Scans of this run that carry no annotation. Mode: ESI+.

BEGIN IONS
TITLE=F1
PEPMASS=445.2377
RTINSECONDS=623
445.2395 100
443.3358 25
443.3008 10
443.2595 6
400.2534 4
400.2317 4
399.2352 12
387.3448 4
380.9738 5
379.0195 4
308.9505 4
223.0900 5
211.0130 4
202.0953 5
187.0337 3
132.9834 4
END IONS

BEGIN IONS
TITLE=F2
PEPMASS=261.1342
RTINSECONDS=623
261.1310 100
259.2827 9
206.1240 8
203.1284 8
175.0551 8
90.9761 10
END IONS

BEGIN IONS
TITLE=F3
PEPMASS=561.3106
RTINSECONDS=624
559.5172 57
559.3859 100
559.1352 12
559.0126 9
545.6641 7
545.4463 5
516.3273 9
515.3324 14
469.3155 5
457.2682 8
439.9198 5
396.2345 5
330.8453 6
310.3048 5
309.3252 5
259.7698 6
258.9584 5
243.1728 5
185.1458 5
166.1361 4
162.8357 5
80.9454 6
END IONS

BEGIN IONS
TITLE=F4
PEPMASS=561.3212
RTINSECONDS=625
561.3251 63
559.5057 35
559.3819 100
515.3221 13
502.3851 5
459.2920 5
330.8073 4
310.3103 4
272.2018 5
199.0703 5
179.1072 7
147.0616 6
95.0931 7
END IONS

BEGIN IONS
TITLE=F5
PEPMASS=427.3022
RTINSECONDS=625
427.2995 100
357.1457 5
208.9796 8
189.0898 10
161.0806 7
87.0471 9
80.9486 8
END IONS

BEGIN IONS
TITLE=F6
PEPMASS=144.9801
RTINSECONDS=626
144.9799 37
131.9591 33
121.9652 100
END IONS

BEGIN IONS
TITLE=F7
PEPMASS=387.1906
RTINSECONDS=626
385.3040 9
385.2567 100
385.2076 12
367.1483 9
353.9536 11
342.2035 20
341.1933 53
341.1460 9
340.1042 11
339.6732 10
328.9954 10
318.9927 14
317.2088 18
271.0981 11
177.0751 14
END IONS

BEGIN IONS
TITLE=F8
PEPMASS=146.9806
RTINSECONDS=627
146.9790 24
133.9575 15
123.9647 100
87.0991 5
END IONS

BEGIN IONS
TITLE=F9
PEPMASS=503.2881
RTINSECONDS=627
503.2830 100
501.3695 7
501.3329 8
501.2660 4
501.0525 7
458.2955 10
457.2850 9
438.1932 4
437.1777 5
416.2373 6
415.2258 4
383.9826 5
375.1578 5
366.1268 4
348.9244 4
334.9788 6
325.2914 4
319.1331 6
246.9948 4
234.9245 4
168.0723 4
87.0528 5
END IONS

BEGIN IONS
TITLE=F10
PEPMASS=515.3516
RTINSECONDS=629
515.3571 100
513.3903 4
513.3443 6
512.5209 4
512.3955 3
509.4487 3
489.7403 3
485.2411 4
469.3058 3
448.9912 6
446.9816 4
424.4940 5
370.3560 3
348.9531 3
348.9188 3
327.1996 5
289.1386 3
274.2734 3
259.0779 3
219.0218 3
161.9783 4
134.0920 3
END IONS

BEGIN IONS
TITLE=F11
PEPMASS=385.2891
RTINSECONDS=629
383.4134 14
383.2745 100
342.1941 16
341.1904 61
338.3380 13
283.1540 21
227.0940 20
227.0270 16
216.9326 26
121.1001 17
88.0437 15
END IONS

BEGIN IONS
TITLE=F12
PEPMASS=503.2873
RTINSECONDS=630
503.2804 100
501.3761 7
501.3462 6
501.1000 4
500.5331 5
500.5075 6
500.3244 4
494.8589 3
458.2827 3
457.2793 8
452.9409 4
437.2315 3
371.2235 3
278.2189 3
122.9326 4
102.1313 6
82.9450 4
END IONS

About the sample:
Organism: Homo sapiens
Acquired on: maXis impact HD
Study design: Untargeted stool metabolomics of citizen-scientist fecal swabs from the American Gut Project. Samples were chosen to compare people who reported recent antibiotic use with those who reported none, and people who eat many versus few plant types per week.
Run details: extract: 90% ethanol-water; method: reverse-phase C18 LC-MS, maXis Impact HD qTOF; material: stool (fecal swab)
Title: American Gut Phase 1 - Metabolomics
